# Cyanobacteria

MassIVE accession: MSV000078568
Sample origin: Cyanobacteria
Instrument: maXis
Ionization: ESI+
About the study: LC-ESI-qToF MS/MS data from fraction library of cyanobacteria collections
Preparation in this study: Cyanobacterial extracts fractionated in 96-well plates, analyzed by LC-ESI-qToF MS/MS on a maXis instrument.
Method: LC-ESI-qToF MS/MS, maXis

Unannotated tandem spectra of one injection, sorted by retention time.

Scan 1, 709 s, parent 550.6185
strong (>30%): 122.092 132.105 141.054 158.963 172.119 199.089 203.070 226.953 227.951 232.147 254.282 256.269 263.950 268.302 270.001 288.952 298.344 303.099 311.299 381.334 415.191 464.523 464.570 465.497 467.168 480.524 482.280 483.262 508.534 510.763 548.330 548.573
medium (5-30%): 296.327 326.307 441.307 506.526

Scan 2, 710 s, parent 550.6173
strong (>30%): 265.958 284.289 298.347 481.259
medium (5-30%): 130.159 135.010 150.130 158.963 183.063 189.097 201.073 215.092 243.933 254.283 256.270 268.322 282.273 282.319 286.171 287.135 298.310 300.334 430.908 447.895 492.553 493.541 506.569 508.559 509.546 510.466 546.959 547.299 547.336 547.386 548.276 548.583

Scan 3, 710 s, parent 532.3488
strong (>30%): 226.955 243.942 529.316 530.327 530.394 532.353
medium (5-30%): 158.962 253.087 268.274 280.300 282.312 289.910 299.097 305.167 309.991 340.368 352.719 354.335 362.200 362.933 363.162 415.030 418.145 441.228 464.896 467.216 478.528 481.986 495.537 497.812 522.378 529.380 529.553 529.823 529.874 530.547

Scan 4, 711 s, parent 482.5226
strong (>30%): 441.296 482.527
medium (5-30%): 82.894 175.105 192.892 195.102 226.956 227.086 228.230 230.252 232.253 243.933 247.117 254.283 254.310 256.263 259.279 333.198 341.208 352.404 366.416 411.226 414.234 417.168 417.294 438.501 441.130 441.360 442.296 443.311 459.316 465.462 479.542 480.252 480.516 480.841

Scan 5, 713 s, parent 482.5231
strong (>30%): 482.526
medium (5-30%): 166.084 170.093 183.105 185.130 198.995 223.231 226.262 242.285 243.932 244.281 247.204 253.996 254.284 256.291 259.291 276.951 278.177 285.279 286.305 300.284 311.221 324.368 347.178 348.960 413.270 417.049 435.223 441.295 442.298 447.270 458.216 461.327 479.766 480.251 480.508

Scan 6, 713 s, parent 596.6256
strong (>30%): 226.952 553.448 554.451 555.449
medium (5-30%): 95.091 158.966 227.143 254.307 268.299 282.312 328.881 333.139 362.927 389.856 397.260 414.311 427.280 433.398 439.301 455.336 456.386 478.517 481.351 492.019 492.558 510.293 512.391 520.608 535.599 541.256 553.618 556.854 558.567 594.372 594.492 594.648

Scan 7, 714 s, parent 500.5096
strong (>30%): 226.950 500.516
medium (5-30%): 158.963 227.961 269.151 294.942 300.974 329.932 362.919 381.228 388.846 430.908 433.195 463.265 467.825 497.543 498.290
weak (<5%): 184.886 202.934 254.278 259.282 297.985 340.245 364.874 364.950 366.163 417.976 433.232 443.297 457.118 457.190 457.296 458.331 465.504 497.292 498.379

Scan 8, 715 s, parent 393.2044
strong (>30%): 393.209
medium (5-30%): 158.963 176.977 189.080 204.084 226.949 345.286 352.150 368.196 391.209 391.284 391.311
weak (<5%): 325.171 390.338

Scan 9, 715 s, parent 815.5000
strong (>30%): 150.128 815.510
medium (5-30%): 98.977 151.131 152.130 173.946 178.990 226.953 243.940 269.994 283.055 295.972 362.930 447.895 485.286 515.883 542.939 604.909 743.336
weak (<5%): 135.005 200.950 233.078 312.004 339.974 378.908 379.929 381.123 421.124 446.883 464.890 493.314 610.900 660.453 678.895 746.606 813.589

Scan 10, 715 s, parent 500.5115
strong (>30%): 226.952 500.516
medium (5-30%): 150.129 158.964 195.063 200.092 204.172 227.957 228.958 294.941 320.854 355.237 362.926 363.924 372.179 399.141 406.939 430.915 431.156 434.945 457.320 458.276 458.939 463.278 480.496 497.569 498.297 498.522
weak (<5%): 265.964 275.109 315.010 335.119 433.133 465.517 497.789

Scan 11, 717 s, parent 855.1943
strong (>30%): 226.950 855.203
medium (5-30%): 106.966 158.963 172.122 189.144 190.141 200.949 211.019 216.920 230.107 244.020 270.979 298.972 300.957 310.842 331.247 362.928 428.285 430.912 435.926 441.292 447.904 582.870 583.877 634.871 650.852 651.855 684.466 719.862 744.178 770.827 787.891 836.916 852.559 853.569

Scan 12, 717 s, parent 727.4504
strong (>30%): 685.434 686.439
medium (5-30%): 200.952 226.950 385.176 687.442 688.446
weak (<5%): 131.083 150.129 158.962 175.955 179.121 189.122 215.147 243.939 253.885 311.288 336.994 347.138 391.174 430.904 435.236 441.306 453.925 456.838 466.523 515.889 556.958 584.133 595.116 684.627 686.720 689.442 698.480 725.421 725.578

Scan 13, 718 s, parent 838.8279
strong (>30%): 226.952 362.928 430.914 566.885 702.861
medium (5-30%): 150.132 158.962 163.046 173.079 180.955 213.155 227.951 231.101 242.924 263.100 265.958 272.984 293.223 294.938 326.875 328.925 366.141 379.912 428.095 498.896 541.789 568.899 570.880 600.483 631.443 634.873 698.563 756.514 770.849 771.493 836.070

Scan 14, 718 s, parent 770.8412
strong (>30%): 226.953 498.897
medium (5-30%): 90.976 158.965 197.986 228.965 244.919 253.112 290.181 302.219 328.229 329.203 339.875 362.926 430.918 430.962 431.925 432.885 447.894 461.332 464.903 470.947 473.954 513.879 566.885 631.353 634.872 635.877 651.376 703.854 755.655 756.251 766.564 767.605 767.716 770.842

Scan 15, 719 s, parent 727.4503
strong (>30%): 685.434 686.433 727.459
medium (5-30%): 158.963 214.124 226.950 243.178 271.156 349.232 371.158 420.894 427.272 592.914 595.961 686.273 686.629 687.441 688.455 725.665
weak (<5%): 129.984 150.132 173.078 185.123 218.932 231.174 256.964 300.968 311.267 363.936 454.094 456.837 488.892 531.252 586.857 626.627 639.837

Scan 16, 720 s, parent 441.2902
strong (>30%): 441.297
medium (5-30%): 371.162 438.239 438.464 439.247
weak (<5%): 176.938 199.168 201.966 218.927 226.950 275.105 282.323 306.943 315.155 318.347 350.197 357.143 367.167 371.037 372.160 372.199 373.167 374.098 375.030 396.348 397.244 400.200 401.280 407.415 410.268 423.428 438.794 439.144 439.466

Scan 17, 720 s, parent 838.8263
strong (>30%): 226.951
medium (5-30%): 122.094 144.000 146.184 158.964 166.131 173.078 178.150 197.983 218.915 300.976 303.172 333.937 336.936 357.068 362.927 397.950 419.216 430.914 431.923 438.290 465.210 498.900 505.233 536.892 551.366 566.888 583.869 634.877 641.875 676.877 692.828 697.078 702.870 703.869 831.894

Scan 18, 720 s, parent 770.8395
strong (>30%): 226.952 430.913 498.902 566.889
medium (5-30%): 108.080 158.014 158.964 238.961 244.935 273.166 275.090 301.898 362.925 364.078 371.148 392.834 431.943 453.247 469.927 470.262 477.119 488.308 499.925 501.046 524.870 634.878 682.028 702.877 707.594 735.346 738.128 741.983 766.542 768.452 768.529 768.801

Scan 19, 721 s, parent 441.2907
strong (>30%): 372.168 438.236 439.245 439.333
medium (5-30%): 136.111 226.951 252.133 285.099 287.966 292.873 305.179 306.163 325.198 354.374 361.947 371.164 373.157 374.927 379.228 438.464 439.179 439.293 439.473

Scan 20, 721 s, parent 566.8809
strong (>30%): 158.962 226.951 362.926 430.915 522.557 564.604
medium (5-30%): 90.977 129.985 167.179 231.077 254.284 256.267 257.268 272.270 281.936 284.296 285.291 285.334 294.941 296.329 297.009 325.055 338.334 352.396 406.444 411.273 431.927 436.491 465.241 498.902 510.578 520.578 520.725 564.345 564.458 565.351

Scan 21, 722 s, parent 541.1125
strong (>30%): 134.999 139.121 149.044 188.106 216.112 226.954 240.098 244.155 255.291 264.274 265.964 266.966 270.980 281.052 281.081 283.318 387.167 436.476 438.487 456.164 464.241 479.562 492.547 493.560 504.094 505.102 505.212 506.109 511.066 520.539 537.589 538.586 539.155 539.204 539.344 539.601

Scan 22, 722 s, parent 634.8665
strong (>30%): 158.964 226.952 362.927 430.913
medium (5-30%): 90.992 108.073 156.935 159.967 162.948 176.973 215.090 227.949 284.266 294.942 300.969 310.312 342.999 363.919 375.181 393.209 401.939 428.876 431.921 433.944 498.902 499.902 501.141 534.526 569.313 570.303 595.497 631.594 632.484 632.589 632.628 633.203

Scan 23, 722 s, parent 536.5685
strong (>30%): 147.063 149.044 265.965 281.053 282.054 282.315 299.062 300.067 416.043 503.105 519.145 520.139 533.559 534.553
medium (5-30%): 188.130 207.029 223.061 225.044 226.947 254.284 265.019 267.002 282.772 284.294 285.306 313.333 367.164 387.171 454.979 458.948 468.173 492.545 529.367 533.359 533.836 534.839

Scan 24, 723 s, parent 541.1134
strong (>30%): 541.121
medium (5-30%): 538.590
weak (<5%): 122.096 147.069 198.960 226.951 241.090 243.946 254.283 265.994 270.976 275.117 282.054 282.318 283.051 336.929 341.183 362.935 380.433 405.132 417.031 448.287 492.544 493.556 495.550 505.104 506.106 517.328 522.582 537.586 537.851 538.324 538.502 539.172 539.304 539.587

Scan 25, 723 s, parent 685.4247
strong (>30%): 683.431 685.434
medium (5-30%): 122.095 123.099 135.103 137.120 139.072 150.128 158.965 163.128 200.949 208.929 226.950 257.082 258.293 265.961 269.250 284.302 311.294 325.061 430.925 447.895 495.271 497.279 498.918 522.597 542.500 547.014 615.356 619.876 639.185 655.371 681.490 682.926 683.580 683.627

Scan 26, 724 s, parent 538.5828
strong (>30%): 265.959 281.049 299.057 503.112 536.575 538.590
medium (5-30%): 133.086 135.003 147.067 167.053 226.954 239.100 240.270 254.283 268.959 282.314 283.046 283.317 285.311 287.317 297.021 297.344 300.062 300.961 301.056 341.027 344.974 415.035 458.933 475.533 492.546 493.551 504.104 506.111 535.589 536.172

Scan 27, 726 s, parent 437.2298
strong (>30%): 437.234
medium (5-30%): 141.132 144.000 165.016 167.009 188.983 221.040 236.051 282.996 299.241 301.960 327.196 370.335 372.161 377.277 393.157 434.295
weak (<5%): 129.992 186.186 232.980 252.882 265.958 305.143 311.935 354.972 357.143 367.198 371.162 434.976 435.225

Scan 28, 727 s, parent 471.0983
strong (>30%): 471.103
medium (5-30%): 116.055 158.965 170.086 171.006 172.116 197.981 218.088 220.071 239.180 254.270 265.960 270.037 271.121 273.094 286.980 291.172 296.318 301.103 301.985 305.161 329.244 358.050 390.730 403.164 405.131 422.090 427.286 428.302 441.692 453.362 467.547 468.512 469.282 469.317 469.387

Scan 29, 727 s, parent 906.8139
strong (>30%): 226.952
medium (5-30%): 121.096 126.136 158.967 197.976 214.153 245.094 265.955 283.261 294.938 307.058 323.105 325.079 351.240 362.925 364.898 369.061 379.919 430.911 498.898 566.893 566.985 624.857 634.878 702.862 719.847 770.804 770.851 771.851 787.814 874.629 903.120 903.551 903.603 904.573 904.592

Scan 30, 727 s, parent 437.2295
strong (>30%): 117.063 165.009 174.109 216.924 226.948 270.289 284.299 286.306 300.972 315.167 319.040 320.873 335.302 357.143 371.162 372.161 399.210 434.204 435.196 435.266
